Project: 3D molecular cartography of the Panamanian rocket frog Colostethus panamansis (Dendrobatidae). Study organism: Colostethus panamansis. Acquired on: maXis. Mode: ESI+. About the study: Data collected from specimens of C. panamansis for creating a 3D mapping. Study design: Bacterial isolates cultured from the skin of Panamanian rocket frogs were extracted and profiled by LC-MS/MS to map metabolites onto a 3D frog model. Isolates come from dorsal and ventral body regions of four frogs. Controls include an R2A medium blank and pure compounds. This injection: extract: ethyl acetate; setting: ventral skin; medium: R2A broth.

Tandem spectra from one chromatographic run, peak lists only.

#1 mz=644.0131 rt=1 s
149.0559:5 321.8324:5 390.8462:5 451.9659:5 508.8205:5 547.7376:7 602.0267:11 644.0114:100

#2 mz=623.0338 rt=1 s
289.9431:8 331.9545:11 351.9606:7 393.9693:20 413.9770:15 415.9728:10 455.9879:16 457.9840:5 475.9927:22 477.9908:37 540.0058:91 541.0099:9 558.0175:27 623.0325:100

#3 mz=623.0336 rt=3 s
289.9444:6 331.9528:9 351.9597:8 393.9706:18 413.9765:11 415.9726:11 455.9876:14 457.9831:5 475.9943:20 477.9901:34 540.0059:80 541.0096:10 558.0172:26 623.0314:100

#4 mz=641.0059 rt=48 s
105.0226:60 291.0364:62 317.9859:48 331.7997:62 471.8177:60 526.2510:68 540.0082:55 551.7192:100 565.7845:57 602.0153:48 603.0372:63

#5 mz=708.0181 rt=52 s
188.0042:9 477.9958:8 501.7780:7 540.0540:9 573.7762:9 582.0141:14 602.0222:100 603.0250:9 622.0196:18 640.6469:7 644.0110:11 645.0261:9 689.9893:13 705.9816:36

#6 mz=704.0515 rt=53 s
147.0088:3 158.9625:7 226.9509:100 238.9445:3 253.0537:3 288.9225:5 291.0222:3 294.9377:9 362.9268:13 364.9207:4 388.8263:4 430.9167:14 432.9162:3 602.0187:6

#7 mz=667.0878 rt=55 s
226.9572:3 228.0882:2 285.0056:3 378.9033:3 433.8985:2 452.8239:2 534.0060:2 540.0076:12 558.0206:3 579.2147:3 602.7889:3 622.0274:100 623.0352:10 624.0375:7

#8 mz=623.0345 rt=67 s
289.9444:4 331.9536:7 351.9591:6 393.9707:18 413.9765:11 415.9720:12 455.9878:17 475.9947:16 477.9884:28 478.9849:4 540.0059:81 541.0063:9 558.0163:30 623.0322:100

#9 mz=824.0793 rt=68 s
203.0533:74 203.1044:2 204.0561:6 205.0669:2 221.0423:1 242.1007:1 350.6583:1 354.9668:1 372.9569:1 416.8557:1 644.0125:100 644.1614:1 645.0160:11 646.0110:2

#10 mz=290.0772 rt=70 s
97.0303:16 127.0389:23 149.0288:17 155.0272:31 158.9954:17 161.0286:14 170.0345:44 177.0092:50 182.0339:21 189.0066:13 191.0392:78 200.0448:100 201.0527:17 219.0152:29

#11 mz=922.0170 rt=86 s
267.1158:4 337.1076:7 556.7232:5 622.0337:4 713.2711:6 714.7168:4 723.5556:4 856.8076:5 922.0082:100

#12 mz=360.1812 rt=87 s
105.0351:100 106.0365:5 131.9505:6 163.0753:87 164.0802:14 175.1393:5 202.9284:5 213.0448:7 219.9305:5 247.9354:6 259.9024:5 331.2280:8

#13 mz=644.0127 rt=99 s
149.0541:8 297.9870:6 360.0587:7 368.9293:6 394.9841:6 432.8275:5 510.7717:6 558.9758:6 567.2409:7 599.9788:8 602.0255:7 644.0105:100

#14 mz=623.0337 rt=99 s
331.9547:8 351.9595:6 393.9704:20 413.9744:13 415.9737:11 455.9871:18 457.9817:5 475.9953:19 477.9885:34 478.9838:5 540.0068:84 541.0101:11 558.0159:22 623.0328:100

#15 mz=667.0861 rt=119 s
334.0010:2 348.9781:2 401.1015:2 458.4301:2 475.9943:4 540.0046:10 541.0192:3 558.0201:4 569.9798:2 617.4376:2 622.0294:100 622.1682:2 623.0302:13 624.0320:2

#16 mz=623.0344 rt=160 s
289.9419:7 331.9547:9 351.9619:7 393.9713:18 413.9749:12 415.9727:14 455.9857:18 457.9809:5 475.9955:22 477.9894:34 540.0077:91 541.0092:11 558.0168:29 623.0323:100

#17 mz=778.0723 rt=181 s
157.0470:21 157.0826:5 191.0242:5 266.8308:4 586.9016:4 595.7485:4 622.0202:7 635.9582:4 644.0114:100 645.0157:22 677.9379:4 684.6680:4

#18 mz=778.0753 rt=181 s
125.0287:10 157.0469:77 323.1740:7 458.7860:8 513.7823:7 520.7073:9 535.7198:8 538.7963:7 577.7957:8 643.1674:7 643.9498:8 644.0075:100 645.0216:11 701.9814:9

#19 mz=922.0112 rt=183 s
550.0186:4 594.7052:4 616.6478:4 658.7073:5 735.5914:4 922.0192:100

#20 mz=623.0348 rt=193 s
289.9429:6 331.9466:9 351.9577:7 353.9539:5 393.9685:15 413.9727:10 415.9710:13 455.9850:15 475.9904:20 477.9877:32 540.0039:78 541.0031:10 558.0150:27 623.0311:100

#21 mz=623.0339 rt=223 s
331.9525:11 351.9593:8 353.9556:5 393.9703:20 413.9756:10 415.9724:14 455.9861:16 457.9853:6 475.9954:18 477.9900:32 540.0065:88 541.0066:10 558.0170:30 623.0327:100

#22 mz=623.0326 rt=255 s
331.9529:10 351.9619:8 393.9708:21 413.9783:11 415.9717:9 455.9878:18 457.9841:7 475.9934:16 477.9888:32 478.9883:5 540.0059:86 541.0085:10 558.0181:33 623.0319:100

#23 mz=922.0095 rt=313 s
654.8633:5 718.6930:7 761.6392:4 837.1106:4 922.0088:100

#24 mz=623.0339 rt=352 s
289.9429:7 331.9536:12 351.9578:7 393.9700:20 413.9767:16 415.9741:10 455.9874:15 457.9865:5 475.9922:20 477.9884:36 540.0074:84 541.0089:11 558.0175:33 623.0328:100

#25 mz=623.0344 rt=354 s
289.9442:7 331.9520:9 351.9617:8 393.9705:20 413.9781:14 415.9734:13 455.9878:15 457.9830:5 475.9933:18 477.9888:34 540.0055:84 541.0082:14 558.0186:28 623.0308:100

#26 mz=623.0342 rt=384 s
331.9534:10 351.9585:7 353.9582:5 393.9697:15 413.9761:12 415.9706:12 455.9883:16 457.9829:5 475.9936:18 477.9905:29 540.0058:85 541.0089:10 558.0162:26 623.0320:100

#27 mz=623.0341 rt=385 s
289.9429:7 290.9251:4 331.9539:7 351.9608:7 393.9719:18 413.9770:10 415.9721:11 455.9875:17 475.9950:19 477.9881:35 540.0053:78 541.0098:12 558.0173:31 623.0322:100

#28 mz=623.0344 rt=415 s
289.9438:6 331.9532:9 351.9594:5 393.9707:16 413.9742:9 415.9732:9 455.9884:14 457.9826:6 475.9938:15 477.9886:30 540.0063:85 541.0076:9 558.0175:25 623.0328:100

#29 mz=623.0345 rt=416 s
289.9431:4 331.9539:11 351.9595:7 393.9707:17 413.9760:14 415.9735:13 455.9865:14 457.9805:4 475.9926:16 477.9897:35 540.0063:89 541.0125:12 558.0164:24 623.0320:100

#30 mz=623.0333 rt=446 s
289.9411:6 331.9527:10 351.9605:8 393.9693:20 413.9748:13 415.9719:15 455.9868:20 457.9808:8 475.9916:23 477.9885:35 540.0051:100 541.0096:11 558.0150:31 623.0311:98

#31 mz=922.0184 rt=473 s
201.0140:6 301.1602:6 303.9854:6 318.1220:6 337.1106:11 450.8071:6 456.8989:7 540.1329:5 556.6561:6 568.7704:5 622.0176:7 677.9699:7 718.8100:7 922.0188:100

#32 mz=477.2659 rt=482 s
149.0975:7 219.1042:7 261.1123:8 263.9636:7 276.1550:13 294.1750:13 312.1831:7 339.2238:12 414.1927:12 418.1914:8 430.1829:8 432.2042:100 433.2133:15 477.2615:85

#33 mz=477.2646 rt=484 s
209.1167:7 219.0957:8 273.1285:6 276.1623:9 294.1739:17 339.2224:12 386.2009:5 414.1916:6 430.1904:10 432.2043:81 433.2020:16 434.2054:7 475.2438:5 477.2602:100

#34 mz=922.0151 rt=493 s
109.0986:7 295.0792:7 361.1262:8 396.0596:10 400.0552:10 462.1519:8 501.1576:37 505.1643:10 506.1915:8 531.0388:7 547.1030:8 577.1528:8 656.9922:9 922.0031:100

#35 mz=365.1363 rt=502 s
97.0673:9 124.0465:7 145.0415:8 167.0711:100 168.0762:11 205.0931:13 212.0743:8 219.0092:7 237.0531:7 295.0980:11 301.1100:16 310.0890:8 314.1090:8 365.1371:35

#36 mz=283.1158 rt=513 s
101.0521:4 113.0171:4 121.0655:5 145.0461:5 149.9850:4 181.0489:6 195.0236:4 202.0798:4 203.1519:4 263.9057:7 265.1467:17 266.1446:4 281.1385:12 283.1183:100

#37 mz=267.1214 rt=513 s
137.0586:6 145.0712:6 148.0558:6 170.0656:6 181.0503:6 189.0916:6 191.0698:9 193.0901:6 195.1052:7 197.0296:7 208.0607:7 248.1660:6 249.1082:10 267.1209:100

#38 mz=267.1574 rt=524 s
103.0541:10 115.0538:29 117.0715:18 139.0749:10 145.0672:35 146.0683:9 173.0564:13 174.0549:10 175.0381:7 175.0754:8 190.0618:29 191.0629:10 217.0843:14 267.1557:100

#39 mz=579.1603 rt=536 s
153.0589:5 181.0497:11 265.1425:6 267.1554:100 268.1598:16 293.1377:4 295.0903:5 298.1716:4 301.0714:26 302.0801:6 335.1545:4 337.1055:25 337.1555:4 338.1082:7

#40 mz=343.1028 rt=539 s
105.0335:20 125.9894:7 140.0438:14 145.0997:12 153.0881:17 161.0962:7 163.0767:20 177.0901:8 181.0453:20 184.0867:6 191.0315:9 203.1040:7 294.1867:8 341.1575:100

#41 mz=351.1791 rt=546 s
125.0586:3 143.0844:3 149.0972:3 151.0723:3 171.1019:4 181.0461:6 237.1059:3 245.0719:3 263.1587:6 267.1204:3 335.1843:5 349.1595:18 349.1980:19 351.1766:100

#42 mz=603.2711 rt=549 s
211.0927:3 227.0587:13 245.0692:40 263.0793:100 264.0866:10 281.0896:11 307.1525:4 351.2105:3 413.1574:5 415.1628:90 416.1635:18 417.1644:3 433.1745:7 434.1775:4

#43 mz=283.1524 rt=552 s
107.0469:8 109.0702:8 123.0428:7 135.1152:9 137.0284:6 137.0624:6 165.0683:6 210.0596:7 231.1032:9 236.0882:6 239.0579:5 253.0837:17 281.1754:5 283.1513:100

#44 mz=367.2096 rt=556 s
105.0806:4 149.0802:4 150.0961:4 183.1060:9 205.0520:4 207.1424:5 251.1316:6 301.0974:4 347.1826:11 349.2058:6 350.2099:4 365.1367:14 365.1976:45 367.2107:100

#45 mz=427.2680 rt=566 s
101.0664:3 109.0662:3 113.0599:3 119.0849:4 123.0836:4 125.0979:5 189.1290:3 209.0760:3 211.0960:3 223.1016:3 255.1188:4 425.2122:5 425.2504:18 427.2662:100

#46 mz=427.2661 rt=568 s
109.0642:7 163.1148:5 191.1091:6 195.0982:6 199.1064:5 209.0762:25 209.1095:5 231.0569:9 243.1144:5 248.1472:5 265.1064:10 425.2175:27 425.2448:26 427.2633:100

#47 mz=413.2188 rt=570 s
95.0827:2 119.0816:3 177.1297:2 184.0741:2 203.1455:2 205.1182:2 209.1162:4 225.1256:2 240.1049:2 253.0995:2 309.1073:2 411.1999:12 411.2631:2 413.2136:100

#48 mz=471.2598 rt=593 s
109.1041:12 119.0864:11 135.1154:13 137.1006:11 149.0944:12 165.0889:11 183.1046:11 233.0782:14 235.1285:14 245.1292:12 261.0758:12 261.1093:100 271.0936:11 469.2368:17

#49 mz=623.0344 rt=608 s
289.9431:8 329.9574:7 331.9588:9 393.9719:16 413.9772:8 415.9698:12 455.9858:17 457.9834:6 475.9961:20 477.9900:28 540.0060:77 541.0098:11 558.0136:31 623.0325:100

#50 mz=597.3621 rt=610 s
125.0952:10 192.1357:15 214.1194:65 215.1295:10 221.0759:6 232.1287:7 245.1530:7 333.1970:9 409.1854:8 409.2530:9 423.2016:14 479.2749:9 595.3436:33 597.3570:100

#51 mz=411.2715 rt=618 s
131.0852:11 149.0936:18 158.9809:9 163.1099:9 165.0954:8 167.1037:17 179.1092:10 187.1126:10 207.1389:11 209.1187:16 221.1525:10 305.1780:10 409.2560:25 411.2680:100

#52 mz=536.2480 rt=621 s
105.0737:17 131.0859:33 133.1036:16 214.1602:63 219.1329:14 296.1628:14 416.2066:31 417.2113:20 476.2249:54 477.2305:27 533.3072:30 534.3109:24 534.3621:13 536.2422:100

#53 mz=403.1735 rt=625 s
97.1023:7 125.0941:10 133.0993:8 149.1397:11 163.1096:6 181.1212:9 203.0706:7 219.2027:9 245.0811:6 278.0722:6 287.1618:7 293.0660:10 401.2240:6 403.1720:100

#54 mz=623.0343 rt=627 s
227.1271:8 331.9528:12 351.9572:7 393.9689:26 413.9775:16 415.9726:14 455.9875:14 475.9922:15 477.9886:29 540.0052:86 541.0106:11 558.0172:27 621.4076:9 623.0314:100

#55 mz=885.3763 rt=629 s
323.1996:7 324.1994:5 347.1464:4 383.2154:15 465.2243:3 585.2901:3 705.3069:4 765.3342:13 766.3438:8 825.3469:32 826.3556:12 883.4099:5 883.4948:5 885.3716:100

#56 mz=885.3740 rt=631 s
324.2015:6 383.2206:10 415.2084:8 437.1922:21 438.1977:7 443.2393:5 467.2653:5 469.2427:6 705.3136:10 765.3304:14 766.3443:6 825.3442:36 826.3564:7 885.3679:100

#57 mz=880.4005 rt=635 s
143.0806:4 169.1039:8 318.2195:8 378.2447:5 439.2705:4 551.3129:4 700.3401:4 760.3451:7 761.3547:4 762.3425:4 820.3690:27 821.3796:10 822.3732:5 880.3939:100

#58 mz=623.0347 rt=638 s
289.9427:8 321.2024:14 331.9547:14 351.9592:8 393.9694:23 413.9759:17 415.9714:12 455.9858:23 475.9935:26 477.9902:49 540.0059:93 541.0078:13 558.0162:27 623.0307:100

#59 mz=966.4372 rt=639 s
119.0857:4 169.1024:6 344.2333:4 351.1949:4 404.2633:7 524.3033:4 529.2700:6 549.2948:4 651.3914:5 846.3876:6 906.4048:28 907.4171:10 964.5320:6 966.4301:100

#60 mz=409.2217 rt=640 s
107.0806:5 109.0274:5 123.0819:4 149.0575:4 171.0126:11 209.1158:8 213.1120:5 289.1772:10 291.1926:6 349.1913:7 351.2122:12 356.2798:5 407.2434:9 409.2201:100

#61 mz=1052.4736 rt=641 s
229.1261:4 337.2367:4 463.2740:5 475.2401:5 527.3317:4 550.3211:5 555.2862:4 579.3520:4 637.3755:4 971.4860:5 972.4811:4 992.4461:11 993.4370:8 1052.4712:100

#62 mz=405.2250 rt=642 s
95.0899:4 97.1032:4 105.0336:5 125.0956:5 149.0611:9 171.0159:9 171.1004:4 189.1100:5 201.1474:10 227.1256:12 369.2257:8 387.2304:4 403.2088:4 405.2241:100

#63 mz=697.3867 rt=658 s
159.1146:13 337.1029:29 379.2390:14 381.1313:39 381.2632:14 517.3091:25 577.3334:70 578.3365:17 635.3262:25 636.3474:14 637.3515:100 638.3617:28 695.3569:42 695.4190:17

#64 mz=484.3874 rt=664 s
123.1195:16 133.0850:100 134.0863:17 139.0851:13 177.1107:30 221.1479:15 229.2013:16 233.0812:99 234.0880:23 273.1115:33 279.2136:18 327.2052:27 361.1546:13 467.3661:33

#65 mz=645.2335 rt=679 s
105.0350:1 163.0764:1 277.1038:34 278.1065:6 279.1049:1 365.1358:26 366.1396:6 425.1212:37 426.1238:8 427.1230:2 523.1933:10 524.1977:3 643.3862:2 645.2290:100

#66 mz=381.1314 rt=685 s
109.0645:6 123.0795:4 125.0165:3 139.0748:4 161.0688:3 185.1114:3 234.0883:4 265.1636:5 291.1627:3 319.2240:7 336.2303:8 379.1524:25 379.2345:6 381.1293:100

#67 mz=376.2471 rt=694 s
95.0901:11 105.0330:21 107.0858:6 137.9434:5 149.0598:85 150.0645:12 180.1440:5 204.1030:9 207.1051:7 264.1188:9 316.2234:17 319.2248:8 341.2030:12 376.2464:100

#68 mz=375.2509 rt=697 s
105.0366:6 107.0836:3 111.1133:2 139.0805:2 147.1147:2 149.0592:42 150.0643:5 196.0818:2 249.1075:2 273.0704:2 315.1901:2 316.1086:2 342.1811:3 375.2494:100

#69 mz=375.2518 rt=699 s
97.0769:5 102.0573:7 105.0316:16 122.0455:5 129.1111:5 141.1267:5 147.1157:6 149.0593:100 150.0632:18 187.1090:5 220.1806:6 270.9767:5 373.2153:7 375.2558:52

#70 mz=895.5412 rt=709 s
713.4575:3 773.4698:7 774.4805:3 775.5007:6 776.5045:5 777.5112:3 833.4973:9 834.5061:5 835.5181:14 836.5186:10 891.5131:5 892.4949:3 893.5268:24 895.5376:100

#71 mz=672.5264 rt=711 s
173.1546:31 233.1546:26 260.1614:30 267.1239:88 288.1594:28 306.1669:54 323.1858:100 324.1883:36 365.1391:34 366.1375:36 415.1741:34 433.1794:37 527.3021:36 670.4258:28

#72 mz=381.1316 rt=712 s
109.0650:2 126.0901:2 137.0493:2 138.0906:3 176.0711:3 177.1351:2 234.1092:2 291.1673:8 336.2297:7 337.2350:2 343.2210:6 346.2335:2 379.2386:5 381.1302:100

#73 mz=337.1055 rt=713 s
109.0028:6 111.0856:7 117.0696:7 119.0866:6 135.1200:7 139.0937:7 167.0895:9 235.1566:8 235.1845:6 247.0099:6 276.2025:6 296.3405:11 335.3366:9 337.1028:100

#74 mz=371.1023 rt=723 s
95.0532:15 167.0549:13 169.0354:14 183.0620:13 250.9667:13 267.0004:18 268.9775:27 285.0108:100 286.0132:21 299.0602:62 303.0205:18 368.3899:24 369.2430:15 369.2990:20

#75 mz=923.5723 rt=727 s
743.5087:4 802.5079:3 803.5261:6 804.5272:4 861.5283:7 862.5358:3 863.5416:15 864.5482:6 865.5715:4 919.5962:17 920.5409:4 920.6050:8 921.5572:38 923.5690:100

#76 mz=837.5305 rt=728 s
657.4547:4 715.4724:5 716.4762:3 717.4826:9 718.4821:4 719.5031:3 775.4971:9 776.5084:7 777.5076:24 778.5185:14 779.5192:5 833.5486:3 835.5173:41 837.5316:100

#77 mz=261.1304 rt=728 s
109.1000:13 119.0836:6 156.0707:7 161.1174:8 162.0965:5 179.1271:10 182.1267:7 201.1326:6 208.1359:16 242.0612:6 246.1856:30 259.1707:6 261.1309:100

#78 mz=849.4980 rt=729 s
223.0635:5 285.0052:5 355.0701:13 359.0298:12 429.0929:8 431.0832:5 729.4432:5 789.4747:15 790.4772:10 791.4966:6 846.5093:4 847.4668:7 847.5547:10 849.4976:100

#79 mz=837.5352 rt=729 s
313.2765:3 657.4648:4 715.4669:4 717.4889:12 718.5042:8 719.4867:3 775.4936:12 776.4973:4 777.5245:17 778.5105:9 833.5181:4 834.5324:3 835.5211:36 837.5339:100

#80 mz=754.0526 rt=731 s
115.1122:22 117.0908:12 159.1393:7 173.1518:54 175.1311:12 231.1937:30 233.1751:20 243.1757:15 365.1410:8 691.4763:12 692.4697:9 750.4756:7 751.4955:100 752.5016:36

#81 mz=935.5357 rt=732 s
106.0748:3 121.1042:3 187.1600:3 265.1074:4 493.3911:3 621.4614:3 755.4836:4 815.5027:8 875.5130:13 876.5084:4 877.5471:4 932.5012:4 933.5800:9 935.5378:100

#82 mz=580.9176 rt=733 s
108.0892:32 117.0896:91 175.1335:69 233.1754:80 291.2151:34 313.1984:37 331.2054:52 389.2508:62 409.2708:35 447.2897:100 505.3344:91 521.3962:27 563.3765:39 579.4166:32

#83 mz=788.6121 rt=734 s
115.0753:9 115.1113:33 117.0911:28 173.1527:100 174.1600:21 231.1939:24 260.2381:31 337.1039:9 756.5317:11 785.5026:11 786.4666:12 786.5078:19 786.5638:12 786.6167:9

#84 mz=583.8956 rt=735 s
117.0906:12 175.1332:5 313.1997:5 331.2093:7 389.2507:18 390.2535:4 447.2946:10 448.2984:5 505.3324:12 506.3342:5 563.3757:5 581.3646:6 582.3633:5 583.8943:100

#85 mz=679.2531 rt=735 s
337.1026:50 338.1061:7 363.2988:5 365.1371:100 366.1407:23 495.2686:8 499.3794:4 559.4074:4 607.4087:5 617.4048:12 618.4108:6 622.4155:4 676.4473:6 677.4258:29

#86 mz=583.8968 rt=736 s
117.0917:9 175.1317:7 233.1751:6 313.1970:5 331.2073:6 371.2407:5 389.2519:18 390.2549:6 447.2943:16 448.2967:6 505.3347:13 563.3763:9 582.3677:5 583.8947:100

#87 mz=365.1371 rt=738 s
105.0324:7 109.0947:5 125.0258:5 139.0733:4 149.1388:5 163.0706:5 176.0788:5 185.1529:4 190.0896:4 195.1011:4 243.1048:11 277.2237:4 344.2797:4 365.1348:100

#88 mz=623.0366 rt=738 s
311.9455:13 331.9503:9 393.9725:19 413.9713:11 415.9752:23 455.9829:17 457.9832:9 475.9941:21 477.9958:22 540.0070:87 541.0052:9 558.0161:27 621.4402:17 623.0330:100

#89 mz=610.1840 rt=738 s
167.0547:36 239.0939:44 285.0097:34 299.0635:40 303.0199:16 317.1701:15 355.0696:100 356.0690:27 357.0640:23 373.0734:17 415.0383:15 489.3579:20 549.3718:36 608.3874:15

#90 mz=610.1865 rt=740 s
167.0545:18 221.0858:15 239.0940:76 240.0910:14 285.0103:57 299.0634:42 300.0620:13 303.0170:16 355.0697:100 356.0721:29 418.9904:17 549.3807:23 607.4241:21 608.4194:15

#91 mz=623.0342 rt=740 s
351.9584:11 393.9781:28 413.9721:15 415.9675:14 455.9778:14 475.9966:26 477.9914:52 540.0114:100 541.0180:18 558.0153:28 559.0256:11 621.3681:12 621.4270:21 623.0330:72
